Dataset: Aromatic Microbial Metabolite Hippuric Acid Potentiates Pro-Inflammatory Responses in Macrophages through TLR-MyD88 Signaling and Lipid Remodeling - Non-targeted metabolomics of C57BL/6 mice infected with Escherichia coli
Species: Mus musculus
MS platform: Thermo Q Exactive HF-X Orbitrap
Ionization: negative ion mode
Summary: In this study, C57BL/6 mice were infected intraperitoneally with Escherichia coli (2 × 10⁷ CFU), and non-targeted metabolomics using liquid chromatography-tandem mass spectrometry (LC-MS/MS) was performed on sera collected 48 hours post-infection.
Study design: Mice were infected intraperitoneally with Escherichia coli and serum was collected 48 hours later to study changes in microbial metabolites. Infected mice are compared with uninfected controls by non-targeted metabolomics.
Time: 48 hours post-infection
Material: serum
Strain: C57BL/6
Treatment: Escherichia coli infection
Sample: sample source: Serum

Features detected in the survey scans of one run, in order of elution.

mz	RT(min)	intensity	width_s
165.0688	5.32	2.1e5	22
87.0452	5.34	2.5e6	12
157.1234	5.34	2.0e6	11
87.0088	5.34	9.8e5	16
144.0302	5.36	8.1e5	47
307.0845	5.36	5.2e5	16
138.0196	5.38	2.9e6	16
189.0406	5.38	1.9e6	19
173.0956	5.38	5.7e5	20
134.0491	5.38	4.3e5	13
146.0459	5.40	2.7e6	11
90.0279	5.40	1.7e6	6
131.0349	5.40	6.9e5	30
164.0759	5.40	4.7e5	19
219.1756	5.42	3.6e6	57
123.9020	5.42	2.2e5	60
164.0750	5.47	3.2e5	8
129.0193	5.49	2.7e6	31
146.0459	5.49	2.6e6	5
112.9856	5.49	2.2e6	9
76.9701	5.49	8.7e5	10
138.0197	5.51	3.2e6	9
187.0725	5.53	2.8e6	11
90.0278	5.53	1.1e6	10
75.0088	5.55	4.5e6	5
87.0452	5.55	2.2e6	14
115.0764	5.61	1.8e6	7
187.0725	5.62	3.0e6	5
129.0193	5.62	2.7e6	14
196.0728	5.62	6.6e5	47
80.9168	5.62	5.2e5	5
372.9711	5.62	2.7e5	21
101.0608	5.64	1.7e6	14
84.0091	5.64	1.5e6	12
87.0088	5.64	1.2e6	18
76.9701	5.64	8.9e5	18
110.0359	5.66	5.2e5	16
75.0088	5.68	4.6e6	10
173.0263	5.68	2.0e6	7
116.0353	5.68	1.6e6	11
172.9579	5.68	1.5e6	5
169.0983	5.68	9.6e5	140
85.0295	5.68	9.1e5	10
201.0577	5.68	8.0e5	5
232.9247	5.68	4.6e5	8
204.0666	5.68	2.1e5	10
219.1755	5.72	3.2e6	6
78.9189	5.72	3.0e6	5
130.0873	5.72	1.7e6	5
115.0764	5.72	1.7e6	5
226.0835	5.72	7.2e5	18
258.9212	5.72	3.1e5	36
188.0758	5.72	2.4e5	50
189.0405	5.74	2.0e6	24
103.0149	5.74	1.2e6	15
85.0295	5.74	9.6e5	50
124.9914	5.76	3.2e6	6
116.0353	5.76	9.5e5	9
909.4671	5.76	8.9e5	32
217.0831	5.76	2.2e5	45
140.9193	5.78	2.3e6	6
146.0459	5.78	2.3e6	12
171.1391	5.78	1.2e6	55
322.9886	5.83	7.9e5	19
324.9866	5.83	7.8e5	18
138.0196	5.85	3.0e6	24
124.9914	5.85	2.8e6	15
143.1077	5.85	2.5e6	21
91.0221	5.85	2.4e6	8
115.0764	5.85	1.8e6	17
84.0091	5.85	1.7e6	7
231.0987	5.85	4.1e5	44
87.0452	5.87	1.7e6	7
187.0725	5.89	2.8e6	9
178.0721	5.89	2.2e6	9
137.1045	5.89	2.0e6	6
101.0608	5.89	1.7e6	10
139.0230	5.93	2.2e5	196
75.0088	5.94	3.4e6	9
116.0717	5.94	1.5e6	11
84.0091	5.96	1.7e6	7
87.0452	5.96	1.6e6	28
76.9701	5.96	8.6e5	8
145.0618	5.96	5.0e5	21
187.0725	5.98	3.2e6	7
254.9334	5.98	8.8e5	44
235.9115	5.98	2.1e5	22
116.0717	6.00	1.8e6	4
112.9856	6.04	1.5e6	8
202.1086	6.04	1.2e6	21
158.1186	6.04	5.6e5	21
130.0844	6.04	3.4e5	8
93.0346	6.06	4.6e6	8
178.0721	6.06	2.9e6	8
124.9913	6.06	1.6e6	15
264.1090	6.06	1.3e6	21
266.9987	6.06	9.8e5	24
76.9701	6.06	8.8e5	4
160.0979	6.06	5.7e5	21
136.1011	6.06	2.4e5	20
204.0878	6.08	4.8e5	25
75.0088	6.09	2.4e6	57
270.1019	6.09	2.2e5	37
199.0377	6.11	1.3e6	7
76.9701	6.11	8.5e5	3
363.9591	6.13	3.4e5	20
269.9621	6.13	2.2e5	33
112.9856	6.15	1.5e6	6
252.9355	6.15	8.7e5	41
84.0091	6.17	1.8e6	9
99.0451	6.17	2.1e5	38
138.0196	6.19	2.7e6	5
89.0261	6.19	2.6e5	12
174.9566	6.19	2.5e5	20
196.0649	6.19	2.3e5	28
272.9441	6.21	3.1e6	20
199.0378	6.21	1.9e6	11
89.0255	6.21	3.9e5	6
268.9304	6.21	3.3e5	21
128.0353	6.23	2.5e6	18
294.6885	6.23	1.6e6	10
172.9579	6.23	1.5e6	3
296.6864	6.23	1.4e6	7
187.0420	6.23	1.3e6	5
232.9248	6.23	5.9e5	7
375.6050	6.23	5.4e5	9
292.6905	6.23	5.0e5	10
267.0736	6.23	4.0e5	16
373.6069	6.23	3.7e5	9
377.6030	6.23	3.6e5	9
184.0711	6.23	2.1e5	17
91.0221	6.26	2.4e6	19
84.0091	6.26	1.8e6	11
253.8838	6.26	2.4e5	50
180.8270	6.26	2.2e5	16
270.9461	6.28	3.5e6	37
96.9774	6.28	5.5e5	154
182.8249	6.28	4.0e5	16
290.0069	6.30	5.1e5	37
138.0196	6.32	2.9e6	8
254.8822	6.32	2.6e6	45
252.8843	6.32	2.5e6	36
143.1077	6.32	2.2e6	47
332.8596	6.32	5.3e5	43
292.0049	6.32	5.2e5	26
330.8617	6.32	4.8e5	43
169.8496	6.32	3.7e5	45
200.1041	6.32	2.4e5	23
272.9441	6.34	3.4e6	17
121.0295	6.34	1.5e6	96
167.8515	6.34	2.9e5	44
130.0903	6.34	2.5e5	25
271.9600	6.34	2.1e5	41
174.9566	6.36	2.7e5	10
102.0560	6.39	1.4e6	83
148.0438	6.39	7.2e5	5
222.7650	6.39	5.8e5	5
232.9248	6.39	4.0e5	8
224.7630	6.39	3.9e5	5
220.7669	6.39	2.5e5	5
87.0452	6.41	1.5e6	16
73.0295	6.41	8.1e5	14
207.0776	6.41	3.8e5	16
143.0349	6.41	2.9e5	28
138.0196	6.43	3.0e6	12
164.0646	6.43	1.9e6	6
190.0510	6.43	2.9e5	16
115.0764	6.45	1.5e6	88
96.9774	6.45	5.9e5	17
171.1392	6.47	8.5e5	575
154.0575	6.47	7.2e5	6
242.9875	6.49	3.9e6	12
129.0194	6.49	3.0e6	33
128.0353	6.49	1.6e6	5
345.0123	6.49	4.8e5	16
327.1298	6.49	4.8e5	9
185.0432	6.49	2.6e5	12
91.0221	6.51	2.2e6	6
322.9628	6.51	3.5e5	14
223.0281	6.51	2.8e5	16
123.9020	6.51	2.7e5	15
335.1157	6.51	2.6e5	11
113.0244	6.53	4.6e5	16
174.9567	6.53	3.5e5	10
154.0576	6.54	1.5e6	5
208.9859	6.54	1.0e6	5
320.9648	6.54	3.2e5	16
148.0438	6.56	4.7e6	8
128.0353	6.56	2.1e6	8
279.0390	6.56	2.4e5	9
91.0221	6.60	2.3e6	12
201.0351	6.62	2.2e6	24
157.1234	6.62	1.5e6	8
134.8946	6.62	6.0e5	6
303.0116	6.62	2.1e5	27
87.0452	6.64	1.3e6	12
76.9701	6.64	1.1e6	14
556.3264	6.64	4.9e5	10
328.1572	6.64	4.5e5	9
409.2365	6.64	3.0e5	9
657.3229	6.66	5.2e5	9
101.0608	6.68	1.4e6	14
154.0576	6.70	2.3e6	12
134.8946	6.70	8.9e5	5
210.9830	6.70	7.7e5	8
147.0299	6.70	7.0e5	32
173.0091	6.70	5.5e5	21
258.0751	6.70	2.2e5	15
162.8392	6.71	2.6e5	9
228.9936	6.73	1.6e6	10
300.0090	6.73	8.7e5	20
85.0295	6.73	7.3e5	96
216.0990	6.73	2.8e5	24
255.8818	6.73	2.3e5	47
157.1234	6.75	1.5e6	24
134.8947	6.75	1.3e6	3
199.0977	6.75	4.0e5	17
84.0091	6.79	1.7e6	14
78.9189	6.81	3.8e6	5
228.9935	6.81	2.3e6	5
252.8843	6.81	2.2e6	12
134.8946	6.81	1.5e6	5
179.0211	6.81	1.4e6	34
101.0608	6.81	1.2e6	7
92.9280	6.81	9.2e5	7
154.0371	6.81	6.7e5	52
129.0194	6.83	3.6e6	43
152.9959	6.83	2.9e6	12
210.9317	6.83	2.4e6	11
372.9710	6.83	6.6e5	45
194.9059	6.83	2.7e5	47
204.0859	6.85	1.5e6	5
130.0873	6.86	2.5e6	18
134.8947	6.86	1.9e6	6
160.8420	6.86	6.7e5	10
197.8081	6.86	6.6e5	3
137.9866	6.86	3.6e5	54
80.9168	6.88	3.5e6	11
242.0785	6.90	2.5e6	12
91.0221	6.90	1.8e6	9
76.9701	6.90	1.0e6	16
300.0396	6.90	8.3e5	44
94.9816	6.90	2.7e5	6
278.0551	6.92	1.8e6	12
130.9572	6.92	1.1e6	9
103.0400	6.92	8.6e5	83
326.9612	6.92	2.4e5	20
116.0505	6.94	1.2e6	7
153.0306	6.96	1.5e6	11
322.9886	6.96	4.6e5	10
203.0882	6.96	2.7e5	17
177.0405	6.96	2.4e5	16
259.1301	6.98	3.9e6	8
256.0596	6.98	3.8e6	24
160.8421	6.98	3.4e6	4
162.8392	6.98	3.4e6	4
197.8081	6.98	2.9e6	7
138.0196	6.98	2.4e6	7
195.8109	6.98	2.0e6	4
199.8051	6.98	1.4e6	8
92.9280	6.98	1.4e6	10
230.1035	6.98	9.3e5	7
293.9973	6.98	4.1e5	29
98.9738	6.98	3.6e5	9
244.1191	6.98	2.7e5	24
279.0391	6.98	2.3e5	13
197.0820	7.00	2.3e6	4
173.0568	7.00	1.7e6	10
128.0353	7.00	1.6e6	43
294.9935	7.00	1.5e6	34
147.0299	7.00	1.2e6	20
261.0413	7.00	1.0e6	16
241.0565	7.00	9.3e5	13
188.0929	7.00	8.2e5	30
414.1709	7.00	4.7e5	15
324.9866	7.00	4.4e5	10
142.0662	7.00	4.0e5	13
240.0628	7.00	3.7e5	15
348.0873	7.00	3.1e5	10
397.0656	7.00	3.0e5	10
445.6998	7.00	2.4e5	10
189.0769	7.00	2.2e5	45
116.0505	7.01	1.5e6	8
116.0716	7.01	7.1e5	4
105.0193	7.01	7.0e5	26
403.1837	7.01	3.8e5	8
377.0481	7.01	3.5e5	16
472.1295	7.01	3.2e5	19
204.0801	7.01	2.8e5	13
130.9572	7.03	1.6e6	7
131.0461	7.03	1.3e6	6
239.0595	7.05	2.5e6	15
84.0091	7.05	1.8e6	9
203.0868	7.05	3.2e5	9
210.9317	7.07	4.5e6	15
167.0228	7.07	1.4e6	6
264.0879	7.07	3.7e5	8
242.1036	7.09	4.0e5	34
233.0781	7.09	2.5e5	15
153.0921	7.09	2.2e5	11
92.9280	7.11	1.9e6	8
143.1077	7.11	1.8e6	37
91.0221	7.11	1.7e6	27
269.0548	7.11	1.6e6	12
78.9189	7.11	1.0e6	4
76.9701	7.11	9.7e5	6
146.0823	7.11	3.8e5	15
164.8393	7.11	2.5e5	7
93.0346	7.13	3.1e6	6
181.0368	7.13	1.5e6	15
187.0976	7.13	8.0e5	8
143.0462	7.13	3.1e5	12
175.0724	7.13	2.5e5	11
135.0299	7.16	4.0e6	22
167.0229	7.16	3.7e6	6
228.9935	7.16	3.1e6	21
98.9742	7.16	4.0e5	4
196.0650	7.18	2.5e6	30
171.1027	7.18	6.6e5	8
132.9543	7.18	6.6e5	28
162.8392	7.18	4.6e5	11
283.0299	7.18	3.3e5	9
287.9117	7.18	2.7e5	22
273.1014	7.18	2.7e5	29
145.0619	7.18	2.4e5	9
233.9244	7.18	2.4e5	24
232.9248	7.20	1.3e6	26
76.9701	7.20	7.8e5	22
474.2105	7.20	6.4e5	12
151.0612	7.20	3.0e5	12
187.0379	7.22	2.3e6	9
130.9572	7.22	1.9e6	17
209.9343	7.22	1.3e6	27
288.9092	7.22	9.0e5	26
189.0350	7.22	8.6e5	11
333.0124	7.22	4.3e5	11
212.9285	7.22	3.3e5	27
286.9121	7.24	2.2e6	24
119.0349	7.24	2.0e6	8
149.0455	7.24	1.7e6	9
255.0351	7.24	1.1e6	13
87.0088	7.24	9.8e5	36
185.0223	7.24	7.1e5	17
223.0088	7.24	2.3e5	7
217.1082	7.26	2.8e6	8
92.9280	7.26	2.5e6	11
248.0543	7.26	1.9e6	51
94.9251	7.26	1.8e6	20
170.9969	7.26	8.8e5	54
172.9579	7.26	6.1e5	28
236.0600	7.26	6.0e5	7
329.9228	7.26	5.3e5	12
178.0544	7.26	5.0e5	49
257.9249	7.26	3.6e5	16
157.0870	7.26	3.3e5	9
254.0386	7.26	2.7e5	11
187.0193	7.26	2.3e5	17
197.8080	7.28	9.6e5	4
195.8109	7.28	8.4e5	4
199.8051	7.28	4.6e5	4
96.9621	7.28	3.1e5	10
171.0775	7.28	2.7e5	12
96.9221	7.28	2.3e5	25
134.8948	7.30	3.2e6	10
169.0200	7.31	4.7e6	8
208.9859	7.31	4.3e6	55
122.0855	7.31	1.8e6	15
72.9431	7.31	1.3e6	11
136.8916	7.31	1.1e6	47
239.0037	7.31	8.1e5	8
452.1195	7.31	7.2e5	8
96.9677	7.31	6.6e5	18
96.9769	7.31	4.7e5	12
152.0483	7.31	3.7e5	12
316.9810	7.31	3.5e5	10
274.1121	7.31	2.9e5	8
238.0073	7.31	2.1e5	7
212.0235	7.33	1.2e6	7
245.0003	7.33	6.2e5	9
189.0404	7.33	3.0e5	7
84.0091	7.37	1.7e6	17
191.0020	7.37	2.3e5	6
168.0200	7.37	2.3e5	8
96.9743	7.37	2.2e5	21
114.0560	7.39	4.4e6	7
72.9431	7.39	1.8e6	4
94.9251	7.39	1.8e6	7
114.0196	7.39	7.5e5	9
189.0047	7.39	5.9e5	8
263.0998	7.39	5.2e5	6
132.0302	7.41	4.7e5	7
132.0432	7.41	3.1e5	9
131.0491	7.41	2.9e5	7
181.0289	7.43	1.7e6	10
215.0926	7.43	5.5e5	13
114.0560	7.44	4.4e6	7
163.0248	7.44	1.3e6	9
87.0088	7.44	1.0e6	18
167.0134	7.44	2.2e5	6
129.0193	7.46	2.9e6	4
